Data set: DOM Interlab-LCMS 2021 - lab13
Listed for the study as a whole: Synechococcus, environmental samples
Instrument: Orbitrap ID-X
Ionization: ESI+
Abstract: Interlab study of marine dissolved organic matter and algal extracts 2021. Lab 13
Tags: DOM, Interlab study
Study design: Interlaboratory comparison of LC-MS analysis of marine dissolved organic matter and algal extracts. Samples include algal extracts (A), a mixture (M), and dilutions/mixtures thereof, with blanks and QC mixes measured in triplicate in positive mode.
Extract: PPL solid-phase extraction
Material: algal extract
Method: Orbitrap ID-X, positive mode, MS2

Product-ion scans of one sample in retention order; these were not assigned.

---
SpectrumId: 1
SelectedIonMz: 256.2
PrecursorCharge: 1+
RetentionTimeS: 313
mz_values: [59.2, 74.7, 85.0, 116.7, 133.0, 135.1, 159.1, 173.5, 175.3, 178.5, 181.0, 196.3, 197.3, 200.3, 208.8, 209.3, 215.1, 224.1, 256.4, 256.4, 256.4, 256.5]
intensity_values: [5, 5, 6, 6, 30, 4, 8, 20, 9, 5, 5, 11, 6, 6, 5, 11, 6, 5, 100, 6, 9, 18]

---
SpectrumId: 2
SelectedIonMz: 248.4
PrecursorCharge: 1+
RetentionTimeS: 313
mz_values: [64.1, 84.9, 85.0, 101.9, 103.1, 106.2, 119.6, 126.1, 131.4, 144.1, 146.9, 173.5, 185.3, 188.3, 222.6, 230.3, 230.4, 233.4, 248.4, 248.4, 248.4, 248.5]
intensity_values: [3, 3, 42, 3, 8, 3, 3, 16, 3, 18, 4, 5, 3, 5, 3, 5, 8, 3, 6, 100, 4, 4]

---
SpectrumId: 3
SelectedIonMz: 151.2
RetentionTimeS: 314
mz_values: [87.1, 87.1, 89.1, 91.1, 95.2, 96.1, 98.6, 100.1, 105.1, 107.2, 108.2, 109.2, 110.1, 114.1, 118.2, 122.2, 123.1, 123.2, 128.1, 134.5, 151.2, 151.3]
intensity_values: [2, 3, 10, 2, 3, 3, 7, 7, 6, 8, 12, 3, 3, 2, 6, 2, 5, 7, 13, 2, 5, 100]

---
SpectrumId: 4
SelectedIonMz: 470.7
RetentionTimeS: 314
mz_values: [69.5, 71.4, 91.9, 112.6, 139.2, 154.4, 163.7, 167.2, 173.5, 173.5, 190.2, 199.3, 209.0, 232.0, 241.3, 273.4, 274.4, 323.0, 338.5, 358.6]
intensity_values: [6, 5, 6, 6, 24, 6, 6, 51, 7, 28, 6, 16, 6, 8, 7, 100, 12, 7, 6, 9]

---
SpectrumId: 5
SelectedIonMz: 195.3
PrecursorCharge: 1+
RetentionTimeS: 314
mz_values: [65.1, 72.0, 73.0, 89.1, 91.0, 92.1, 95.1, 110.1, 113.1, 114.1, 132.1, 133.2, 136.2, 138.2, 154.1, 167.3, 173.5, 177.3, 195.3, 195.3, 195.3, 195.3]
intensity_values: [7, 10, 11, 55, 6, 57, 9, 30, 11, 27, 6, 18, 12, 41, 8, 12, 12, 5, 100, 6, 29, 16]

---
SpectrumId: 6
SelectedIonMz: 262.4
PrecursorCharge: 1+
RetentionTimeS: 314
mz_values: [69.1, 70.1, 86.2, 87.2, 149.2, 150.2, 174.2, 174.3, 175.2, 200.3, 202.3, 203.3, 217.3, 217.3, 218.3, 220.3, 221.3, 235.4]
intensity_values: [23, 13, 21, 14, 17, 16, 4, 9, 9, 12, 11, 34, 13, 11, 100, 16, 46, 40]

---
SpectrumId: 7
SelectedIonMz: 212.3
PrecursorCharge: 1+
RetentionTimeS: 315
mz_values: [57.1, 69.1, 85.0, 92.1, 93.1, 94.2, 95.2, 96.2, 119.2, 120.2, 121.2, 121.2, 132.1, 132.1, 137.2, 150.1, 173.1, 173.2, 173.5, 173.5, 196.3, 197.3]
intensity_values: [6, 6, 9, 8, 7, 45, 78, 20, 46, 100, 13, 45, 8, 13, 8, 24, 12, 18, 16, 30, 8, 66]

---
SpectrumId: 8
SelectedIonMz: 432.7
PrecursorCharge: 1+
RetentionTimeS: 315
mz_values: [87.1, 89.1, 90.2, 133.2, 134.2, 177.3, 221.4, 283.5, 327.5, 371.6, 415.7, 416.7, 432.7]
intensity_values: [5, 100, 3, 76, 4, 24, 5, 4, 4, 5, 76, 12, 9]

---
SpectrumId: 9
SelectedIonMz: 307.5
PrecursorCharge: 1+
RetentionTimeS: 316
mz_values: [216.3, 229.4, 247.4, 275.4, 276.4, 276.4, 289.4, 307.5]
intensity_values: [4, 10, 3, 100, 3, 5, 7, 45]

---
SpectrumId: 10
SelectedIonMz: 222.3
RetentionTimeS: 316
mz_values: [58.1, 91.1, 108.2, 112.1, 118.2, 119.2, 135.2, 136.2, 140.1, 141.1, 158.1, 163.2, 163.2, 173.5, 176.3, 176.3, 178.3, 181.3, 204.3, 222.3, 222.4, 222.4]
intensity_values: [21, 15, 6, 12, 5, 21, 16, 4, 5, 3, 3, 10, 3, 3, 3, 5, 18, 4, 28, 41, 100, 4]

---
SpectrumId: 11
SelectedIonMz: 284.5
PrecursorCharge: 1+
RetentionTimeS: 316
mz_values: [59.1, 70.1, 89.1, 103.2, 147.2, 173.5, 209.3, 238.4, 267.4, 284.4, 284.4, 284.5, 284.5, 284.6]
intensity_values: [73, 2, 6, 100, 13, 9, 3, 3, 22, 7, 2, 2, 13, 12]

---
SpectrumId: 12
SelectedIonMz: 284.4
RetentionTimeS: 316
mz_values: [59.1, 89.1, 103.2, 147.2, 173.5, 173.5, 191.3, 192.9, 203.4, 238.4, 267.4, 284.4, 284.4, 284.4, 284.5, 284.5, 284.6]
intensity_values: [72, 5, 100, 11, 3, 2, 2, 2, 3, 3, 18, 9, 9, 13, 18, 3, 15]

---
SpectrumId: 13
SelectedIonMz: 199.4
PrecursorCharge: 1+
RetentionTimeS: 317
mz_values: [55.1, 56.0, 73.0, 74.2, 83.2, 91.0, 93.2, 97.1, 100.2, 107.1, 108.1, 115.1, 118.1, 125.1, 129.2, 136.1, 138.1, 154.1, 158.2, 159.1, 173.5, 199.4]
intensity_values: [6, 45, 9, 45, 6, 7, 5, 22, 12, 5, 9, 87, 6, 7, 8, 35, 7, 9, 7, 33, 5, 100]

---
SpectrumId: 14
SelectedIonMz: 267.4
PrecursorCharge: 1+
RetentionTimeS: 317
mz_values: [59.1, 79.9, 89.1, 95.2, 99.1, 103.2, 106.2, 110.6, 119.2, 125.2, 147.3, 173.5, 180.2, 200.1, 223.2, 250.4, 267.4, 267.4, 267.4, 267.5]
intensity_values: [100, 4, 10, 6, 5, 78, 19, 5, 6, 6, 6, 18, 5, 5, 5, 11, 7, 17, 19, 9]

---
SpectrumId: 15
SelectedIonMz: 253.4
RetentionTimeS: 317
mz_values: [64.7, 85.0, 94.2, 95.2, 103.1, 109.8, 119.2, 126.1, 126.1, 144.1, 144.9, 173.5, 178.3, 195.3, 196.3, 198.3, 212.3, 235.4, 253.4, 253.4, 253.4, 253.4]
intensity_values: [4, 36, 22, 7, 6, 5, 22, 17, 6, 15, 5, 9, 12, 8, 5, 19, 100, 12, 7, 6, 7, 52]

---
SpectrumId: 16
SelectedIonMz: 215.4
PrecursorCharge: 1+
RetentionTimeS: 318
mz_values: [60.9, 73.1, 81.2, 86.1, 98.2, 100.2, 101.2, 101.2, 114.2, 115.2, 115.2, 128.2, 129.0, 152.1, 173.5, 175.2, 183.3, 215.3, 215.4, 215.5]
intensity_values: [2, 16, 3, 38, 6, 4, 21, 9, 4, 3, 100, 7, 2, 2, 5, 3, 7, 7, 64, 3]

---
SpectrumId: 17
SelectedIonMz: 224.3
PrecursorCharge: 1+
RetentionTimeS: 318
mz_values: [57.0, 58.1, 60.1, 73.0, 79.1, 91.1, 93.2, 95.1, 98.1, 114.1, 119.2, 121.2, 132.1, 142.1, 155.1, 156.1, 160.1, 165.2, 201.2, 206.4, 224.4, 224.4]
intensity_values: [7, 14, 6, 5, 17, 9, 63, 3, 8, 79, 5, 26, 13, 46, 4, 4, 19, 41, 3, 5, 100, 3]

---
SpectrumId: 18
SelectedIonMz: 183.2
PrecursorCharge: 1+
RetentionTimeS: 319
mz_values: [55.1, 57.0, 60.0, 73.0, 74.2, 83.2, 91.0, 95.2, 97.2, 99.1, 101.2, 114.1, 119.1, 123.2, 125.2, 132.1, 142.1, 142.1, 160.1, 165.3, 183.3, 183.4]
intensity_values: [6, 5, 3, 4, 5, 3, 3, 2, 4, 3, 39, 32, 9, 5, 3, 6, 6, 2, 2, 4, 4, 100]

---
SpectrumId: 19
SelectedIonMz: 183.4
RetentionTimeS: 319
mz_values: [55.1, 57.0, 73.0, 74.2, 83.2, 91.0, 95.2, 98.1, 99.1, 101.1, 101.2, 114.1, 119.1, 123.2, 125.2, 132.1, 142.1, 142.1, 165.3, 173.5, 183.3, 183.4]
intensity_values: [6, 5, 3, 4, 3, 3, 3, 2, 3, 3, 42, 26, 7, 5, 3, 4, 4, 3, 3, 2, 4, 100]

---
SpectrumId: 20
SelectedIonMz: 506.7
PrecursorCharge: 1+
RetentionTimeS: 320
mz_values: [97.2, 125.2, 171.3, 189.3, 190.3, 227.4, 228.4, 245.4, 246.4, 263.4, 471.6, 472.6]
intensity_values: [4, 9, 5, 25, 3, 76, 11, 100, 17, 2, 15, 6]

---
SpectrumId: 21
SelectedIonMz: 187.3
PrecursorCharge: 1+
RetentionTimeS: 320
mz_values: [55.1, 55.1, 67.1, 79.1, 81.2, 88.1, 95.2, 105.2, 123.2, 133.2, 141.2, 151.2, 169.3, 173.5, 187.3, 187.3]
intensity_values: [3, 2, 10, 28, 38, 7, 71, 16, 100, 3, 13, 19, 9, 4, 8, 5]

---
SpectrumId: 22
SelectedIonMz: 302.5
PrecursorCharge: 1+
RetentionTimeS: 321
mz_values: [97.2, 121.8, 124.2, 125.2, 150.2, 161.3, 173.5, 216.3, 218.3, 220.1, 238.1, 242.4, 243.2, 246.4, 249.4, 267.4, 284.4, 285.4, 290.1, 302.5, 302.5]
intensity_values: [2, 2, 6, 5, 15, 4, 7, 4, 4, 6, 14, 4, 2, 31, 3, 14, 13, 6, 2, 100, 3]

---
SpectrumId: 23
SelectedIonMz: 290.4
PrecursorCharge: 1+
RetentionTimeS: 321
mz_values: [82.1, 93.2, 105.1, 119.2, 122.2, 124.2, 150.2, 168.3, 169.3, 169.3, 232.3, 272.4, 290.4, 290.5]
intensity_values: [7, 2, 19, 3, 2, 3, 7, 100, 4, 2, 2, 4, 80, 4]

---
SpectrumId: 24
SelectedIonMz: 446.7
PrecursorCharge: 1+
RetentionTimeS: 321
mz_values: [87.1, 89.1, 103.1, 103.2, 131.2, 133.2, 147.2, 173.5, 173.5, 175.3, 177.3, 191.3, 207.3, 221.4, 235.4, 323.5, 383.6, 429.7, 430.7, 446.7]
intensity_values: [23, 66, 100, 4, 13, 53, 12, 4, 3, 8, 18, 6, 4, 5, 10, 4, 6, 61, 12, 11]

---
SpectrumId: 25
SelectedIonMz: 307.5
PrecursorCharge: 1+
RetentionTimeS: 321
mz_values: [216.3, 221.1, 229.4, 257.4, 261.4, 275.4, 289.4, 290.4, 307.5, 307.5]
intensity_values: [4, 3, 16, 4, 3, 11, 100, 6, 51, 4]

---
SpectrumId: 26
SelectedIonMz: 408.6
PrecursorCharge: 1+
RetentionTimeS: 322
mz_values: [127.2, 167.3, 173.5, 173.5, 305.4, 306.4, 321.4, 349.5, 364.6, 365.6, 408.6]
intensity_values: [4, 19, 6, 2, 83, 12, 12, 3, 100, 20, 39]

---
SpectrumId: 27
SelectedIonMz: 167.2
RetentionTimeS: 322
mz_values: [57.0, 57.1, 85.0, 103.1, 109.2, 110.2, 121.1, 126.1, 144.1, 167.2, 167.3, 167.3]
intensity_values: [9, 3, 90, 18, 9, 14, 8, 9, 7, 2, 100, 17]

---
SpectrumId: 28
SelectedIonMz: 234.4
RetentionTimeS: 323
mz_values: [55.1, 60.1, 63.0, 88.1, 102.2, 108.1, 109.1, 124.2, 137.0, 142.3, 152.1, 170.1, 173.5, 184.3, 188.3, 198.3, 219.3, 234.3, 234.4, 234.4, 234.4, 234.5]
intensity_values: [1, 9, 1, 2, 10, 11, 1, 3, 1, 4, 9, 2, 4, 1, 2, 4, 3, 2, 100, 16, 12, 2]

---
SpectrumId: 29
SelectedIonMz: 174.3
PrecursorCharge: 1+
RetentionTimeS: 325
mz_values: [55.1, 69.1, 83.2, 97.2, 100.2, 125.2, 157.3, 174.3, 174.3]
intensity_values: [19, 2, 9, 11, 100, 8, 3, 2, 16]

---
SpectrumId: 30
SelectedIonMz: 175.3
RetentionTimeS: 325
mz_values: [55.1, 56.1, 59.1, 69.0, 87.1, 98.2, 100.2, 101.2, 115.8, 133.2, 146.2, 160.3, 172.8, 173.5, 175.3, 175.3]
intensity_values: [3, 1, 1, 1, 1, 1, 4, 11, 1, 1, 1, 18, 1, 2, 100, 3]

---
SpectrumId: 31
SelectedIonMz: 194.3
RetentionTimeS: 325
mz_values: [58.1, 79.1, 107.2, 107.2, 112.1, 130.1, 133.2, 135.2, 153.2, 176.3, 194.3, 194.3]
intensity_values: [4, 2, 2, 4, 2, 5, 5, 17, 9, 100, 20, 8]

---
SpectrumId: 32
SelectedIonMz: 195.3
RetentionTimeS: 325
mz_values: [58.1, 72.0, 72.0, 73.0, 89.1, 91.0, 107.2, 110.1, 113.1, 114.1, 132.1, 133.2, 136.2, 138.2, 154.1, 154.2, 154.3, 173.5, 177.3, 195.3, 195.3, 195.3]
intensity_values: [8, 17, 13, 36, 84, 19, 9, 36, 17, 84, 15, 21, 17, 66, 9, 14, 8, 12, 100, 98, 20, 12]

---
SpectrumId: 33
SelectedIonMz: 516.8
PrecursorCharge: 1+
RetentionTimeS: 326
mz_values: [87.1, 89.1, 99.1, 107.9, 111.2, 125.2, 127.2, 133.2, 155.2, 168.9, 173.5, 173.6, 177.3, 195.3, 239.4, 305.5, 327.6, 334.0, 355.6, 499.8, 500.8, 516.8]
intensity_values: [23, 49, 18, 5, 19, 10, 6, 41, 15, 5, 22, 6, 10, 9, 6, 9, 10, 6, 30, 100, 41, 12]

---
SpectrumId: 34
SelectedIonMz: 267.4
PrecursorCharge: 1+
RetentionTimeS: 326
mz_values: [65.7, 77.2, 80.1, 97.2, 107.2, 122.2, 163.1, 173.5, 185.2, 203.3, 213.3, 226.3, 229.5, 244.3, 249.4, 267.4, 267.4, 267.4, 267.5]
intensity_values: [7, 6, 6, 6, 6, 6, 6, 17, 5, 6, 6, 16, 6, 15, 10, 13, 100, 30, 17]

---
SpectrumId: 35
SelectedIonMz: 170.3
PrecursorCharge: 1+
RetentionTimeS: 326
mz_values: [55.1, 55.1, 56.0, 57.1, 67.1, 69.1, 79.1, 81.2, 83.2, 86.1, 93.2, 97.2, 107.2, 115.1, 124.2, 125.2, 129.1, 135.2, 138.1, 142.3, 153.2, 170.3]
intensity_values: [14, 100, 3, 22, 20, 7, 40, 18, 55, 13, 14, 56, 54, 9, 35, 53, 3, 26, 2, 25, 13, 52]

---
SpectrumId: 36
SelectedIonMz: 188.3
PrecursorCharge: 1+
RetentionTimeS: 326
mz_values: [55.1, 55.1, 57.1, 67.1, 69.1, 79.1, 81.2, 83.2, 93.2, 97.2, 107.2, 124.2, 125.2, 135.2, 142.3, 152.3, 153.2, 170.3]
intensity_values: [5, 38, 6, 11, 4, 17, 6, 26, 6, 39, 36, 18, 38, 21, 22, 20, 15, 100]

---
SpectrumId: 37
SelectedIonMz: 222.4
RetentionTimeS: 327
mz_values: [58.1, 91.1, 93.1, 106.2, 107.2, 112.1, 118.2, 119.2, 130.1, 135.2, 150.3, 158.1, 162.3, 163.2, 173.5, 176.3, 178.3, 190.3, 204.3, 222.3, 222.4, 222.4]
intensity_values: [11, 7, 3, 3, 2, 4, 3, 11, 2, 6, 8, 2, 9, 4, 3, 3, 9, 26, 7, 21, 100, 6]

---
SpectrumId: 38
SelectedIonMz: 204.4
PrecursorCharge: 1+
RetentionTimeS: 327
mz_values: [55.1, 67.1, 69.1, 69.1, 75.0, 95.2, 102.2, 109.2, 109.9, 112.2, 114.9, 121.2, 122.1, 126.3, 130.3, 137.2, 154.3, 169.3, 186.3, 204.3, 204.3, 204.4]
intensity_values: [11, 21, 11, 12, 3, 64, 38, 39, 3, 100, 3, 6, 4, 14, 76, 43, 15, 17, 83, 13, 90, 38]

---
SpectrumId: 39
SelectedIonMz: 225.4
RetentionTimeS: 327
mz_values: [85.0, 93.2, 94.2, 99.1, 103.1, 114.1, 117.1, 118.1, 121.1, 122.2, 126.1, 144.1, 144.1, 151.3, 162.1, 162.2, 166.2, 184.4, 207.4, 225.4, 225.4, 225.4]
intensity_values: [100, 17, 19, 8, 19, 17, 14, 39, 9, 11, 14, 7, 54, 74, 18, 50, 15, 9, 70, 49, 24, 58]

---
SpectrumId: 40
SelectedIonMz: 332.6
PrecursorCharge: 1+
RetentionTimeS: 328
mz_values: [83.0, 84.1, 102.0, 105.1, 109.2, 118.9, 146.2, 149.2, 158.3, 160.3, 161.7, 173.5, 189.3, 256.4, 256.9, 274.5, 296.5, 314.5, 315.5, 332.5, 332.5, 332.6]
intensity_values: [3, 3, 3, 4, 6, 3, 6, 32, 15, 7, 4, 10, 4, 11, 3, 11, 9, 58, 9, 4, 7, 100]

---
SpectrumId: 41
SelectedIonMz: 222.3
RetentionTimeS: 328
mz_values: [58.1, 91.1, 93.1, 106.2, 107.2, 112.1, 118.2, 119.2, 135.2, 140.1, 150.3, 158.1, 162.3, 163.2, 173.5, 176.3, 178.3, 190.3, 204.3, 222.3, 222.4, 222.4]
intensity_values: [11, 8, 2, 1, 2, 6, 3, 9, 6, 2, 7, 2, 4, 5, 2, 4, 8, 10, 12, 20, 100, 9]

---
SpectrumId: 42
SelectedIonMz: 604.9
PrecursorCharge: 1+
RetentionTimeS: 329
mz_values: [85.1, 91.1, 125.2, 145.2, 163.2, 171.3, 189.3, 227.4, 228.4, 245.4, 246.4, 263.4, 407.6]
intensity_values: [4, 3, 4, 3, 3, 7, 10, 50, 7, 100, 17, 8, 3]

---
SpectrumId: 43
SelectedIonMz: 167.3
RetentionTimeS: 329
mz_values: [57.0, 70.1, 85.0, 97.2, 103.1, 110.2, 121.1, 126.1, 144.1, 167.3, 167.3, 167.3]
intensity_values: [1, 4, 13, 3, 3, 11, 1, 1, 1, 1, 5, 100]

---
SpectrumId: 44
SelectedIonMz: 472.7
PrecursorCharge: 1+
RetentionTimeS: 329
mz_values: [83.4, 88.4, 90.6, 109.2, 109.2, 112.4, 131.1, 155.3, 173.3, 173.5, 173.5, 183.4, 183.8, 201.3, 229.4, 231.2, 275.4, 276.4, 293.5, 307.3, 472.7]
intensity_values: [3, 3, 3, 7, 3, 3, 2, 35, 28, 6, 6, 3, 3, 4, 10, 3, 100, 9, 12, 3, 3]

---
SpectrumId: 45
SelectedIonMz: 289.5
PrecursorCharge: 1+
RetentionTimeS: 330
mz_values: [69.1, 84.1, 86.2, 116.2, 144.2, 146.3, 184.3, 212.3, 272.4, 289.5]
intensity_values: [6, 35, 100, 4, 14, 81, 5, 11, 14, 15]

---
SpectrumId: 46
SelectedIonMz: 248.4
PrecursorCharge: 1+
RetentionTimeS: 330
mz_values: [85.0, 94.2, 103.1, 109.8, 126.1, 136.2, 144.1, 150.2, 167.2, 172.3, 173.5, 173.5, 174.3, 188.3, 188.3, 202.3, 213.3, 230.4, 248.4, 248.4, 248.4, 248.5]
intensity_values: [43, 3, 8, 2, 18, 4, 14, 9, 4, 3, 4, 3, 5, 10, 3, 10, 5, 18, 7, 100, 3, 3]

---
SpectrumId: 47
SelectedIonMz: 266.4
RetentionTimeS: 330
mz_values: [78.9, 85.0, 103.4, 106.1, 109.2, 142.8, 169.4, 173.1, 173.5, 190.9, 202.3, 220.3, 225.3, 225.4, 230.4, 234.3, 248.4, 266.4, 266.4, 266.4, 266.5]
intensity_values: [5, 5, 5, 5, 7, 4, 5, 4, 23, 5, 12, 12, 9, 13, 5, 5, 100, 8, 9, 81, 5]

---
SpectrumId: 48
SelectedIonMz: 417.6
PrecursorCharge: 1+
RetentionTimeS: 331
mz_values: [73.9, 97.2, 110.9, 125.2, 129.2, 153.2, 155.2, 171.3, 173.5, 173.5, 189.3, 201.3, 227.4, 245.4, 246.4, 307.4, 363.5, 381.5, 401.6]
intensity_values: [3, 9, 3, 16, 5, 16, 9, 5, 13, 6, 20, 11, 21, 100, 9, 6, 6, 11, 6]

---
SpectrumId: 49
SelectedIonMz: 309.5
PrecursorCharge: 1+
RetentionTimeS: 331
mz_values: [84.1, 120.2, 121.2, 121.2, 130.2, 131.2, 163.2, 180.3, 181.3, 186.3, 232.3, 246.4, 292.4, 309.5]
intensity_values: [17, 100, 7, 3, 5, 3, 4, 69, 3, 7, 4, 3, 7, 6]

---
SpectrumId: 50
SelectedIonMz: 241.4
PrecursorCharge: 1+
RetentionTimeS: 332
mz_values: [71.1, 81.2, 95.2, 99.2, 101.2, 107.2, 116.1, 123.2, 132.1, 140.2, 141.2, 150.1, 160.1, 173.5, 178.2, 183.3, 200.4, 223.4, 241.4]
intensity_values: [2, 5, 12, 3, 100, 2, 3, 14, 10, 4, 11, 6, 6, 3, 8, 3, 3, 3, 53]

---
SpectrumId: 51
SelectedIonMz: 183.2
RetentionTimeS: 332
mz_values: [57.0, 60.0, 73.0, 91.0, 95.2, 97.2, 99.1, 101.1, 111.2, 114.1, 119.1, 123.2, 132.1, 142.1, 142.1, 160.1, 165.3, 168.3, 173.5, 183.3, 183.3, 183.4]
intensity_values: [17, 8, 14, 9, 10, 7, 7, 8, 6, 100, 34, 21, 17, 16, 10, 7, 7, 15, 6, 11, 23, 13]

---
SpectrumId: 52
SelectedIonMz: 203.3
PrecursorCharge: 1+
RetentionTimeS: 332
mz_values: [55.1, 58.4, 63.0, 67.8, 69.6, 71.1, 74.0, 75.2, 76.1, 83.2, 85.0, 120.7, 121.2, 138.2, 158.2, 162.2, 162.2, 173.5, 173.5, 203.3]
intensity_values: [18, 2, 2, 2, 3, 15, 2, 2, 16, 24, 4, 2, 100, 2, 3, 3, 4, 4, 5, 96]

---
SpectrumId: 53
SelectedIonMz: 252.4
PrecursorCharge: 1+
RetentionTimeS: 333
mz_values: [122.2, 123.2, 126.1, 136.2, 150.2, 173.5, 193.3, 206.4, 216.4, 234.4, 252.4, 252.4, 252.4, 252.5]
intensity_values: [4, 6, 1, 2, 2, 2, 2, 10, 1, 59, 1, 1, 100, 2]

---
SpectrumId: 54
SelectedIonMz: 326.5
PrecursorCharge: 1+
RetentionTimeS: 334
mz_values: [74.1, 80.1, 95.2, 99.1, 109.9, 133.2, 140.2, 161.3, 166.3, 175.2, 175.3, 202.3, 207.3, 220.4, 230.3, 234.4, 247.1, 248.4, 262.4, 280.4, 281.2, 326.5]
intensity_values: [8, 25, 12, 6, 2, 12, 11, 16, 11, 2, 17, 12, 16, 9, 8, 9, 2, 9, 10, 100, 3, 94]

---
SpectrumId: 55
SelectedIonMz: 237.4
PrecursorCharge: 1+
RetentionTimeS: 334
mz_values: [59.1, 87.1, 103.2, 161.3, 173.1, 173.5, 173.5, 219.4, 220.4, 237.4, 237.4]
intensity_values: [100, 3, 93, 4, 3, 3, 4, 3, 3, 80, 3]

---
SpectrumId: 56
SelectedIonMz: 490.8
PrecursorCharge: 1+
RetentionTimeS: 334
mz_values: [87.1, 89.1, 103.1, 112.0, 129.1, 131.2, 133.2, 134.2, 137.6, 146.4, 147.2, 173.5, 175.3, 177.3, 191.3, 207.3, 232.4, 235.4, 449.8, 473.7, 474.7, 490.8]
intensity_values: [25, 69, 100, 3, 4, 6, 56, 6, 4, 3, 13, 19, 9, 19, 6, 4, 3, 9, 8, 60, 13, 17]

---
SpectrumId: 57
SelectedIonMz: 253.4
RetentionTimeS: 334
mz_values: [59.1, 85.0, 103.1, 103.2, 126.1, 126.1, 144.1, 146.8, 146.8, 146.9, 165.3, 166.3, 173.5, 193.4, 198.3, 207.4, 235.4, 235.4, 235.4, 253.4, 253.4, 253.4]
intensity_values: [5, 22, 4, 5, 14, 4, 9, 3, 3, 3, 21, 13, 3, 24, 11, 5, 3, 24, 24, 4, 43, 100]

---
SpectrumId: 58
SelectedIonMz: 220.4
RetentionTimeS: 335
mz_values: [56.0, 79.0, 86.3, 95.1, 97.1, 115.1, 129.1, 132.2, 138.1, 160.4, 161.2, 173.5, 177.3, 192.4, 202.3, 202.4, 211.0, 211.8, 220.3, 220.4, 220.4, 220.4]
intensity_values: [5, 1, 1, 2, 6, 12, 2, 3, 9, 1, 2, 4, 3, 2, 2, 3, 2, 1, 2, 100, 55, 3]

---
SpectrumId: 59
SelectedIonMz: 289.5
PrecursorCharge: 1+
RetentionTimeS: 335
mz_values: [84.1, 85.1, 86.2, 87.2, 105.1, 107.1, 116.2, 144.2, 145.2, 146.3, 147.3, 169.3, 173.5, 212.3, 213.3, 232.3, 269.2, 272.4, 273.4]
intensity_values: [49, 18, 100, 60, 2, 2, 5, 12, 8, 69, 70, 13, 13, 5, 17, 17, 3, 6, 26]

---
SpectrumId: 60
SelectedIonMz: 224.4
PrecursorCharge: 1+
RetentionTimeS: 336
mz_values: [57.1, 58.1, 85.1, 86.1, 93.2, 109.1, 114.1, 126.2, 132.1, 160.1, 165.2, 168.3, 224.4, 224.4]
intensity_values: [4, 5, 2, 16, 4, 2, 5, 21, 2, 2, 3, 100, 8, 47]

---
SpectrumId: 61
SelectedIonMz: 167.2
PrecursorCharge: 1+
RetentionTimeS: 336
mz_values: [57.0, 70.1, 81.2, 85.0, 98.2, 103.1, 121.1, 126.1, 144.1, 167.3, 167.3]
intensity_values: [8, 25, 3, 100, 7, 23, 9, 9, 6, 65, 10]

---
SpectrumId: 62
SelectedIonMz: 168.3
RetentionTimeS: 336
mz_values: [56.1, 58.1, 69.1, 70.1, 83.1, 84.1, 85.0, 85.1, 86.0, 86.1, 88.3, 98.9, 102.2, 109.1, 110.2, 121.1, 126.2, 127.1, 168.3, 168.3, 168.3, 168.4]
intensity_values: [4, 17, 5, 3, 8, 4, 9, 4, 3, 35, 2, 2, 7, 15, 3, 2, 43, 3, 100, 14, 7, 2]

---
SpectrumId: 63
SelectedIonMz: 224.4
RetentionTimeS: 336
mz_values: [57.1, 58.1, 85.1, 86.1, 93.2, 109.1, 114.1, 126.2, 142.1, 165.2, 168.3, 224.4, 224.4]
intensity_values: [4, 4, 2, 16, 5, 2, 6, 20, 4, 3, 100, 8, 47]
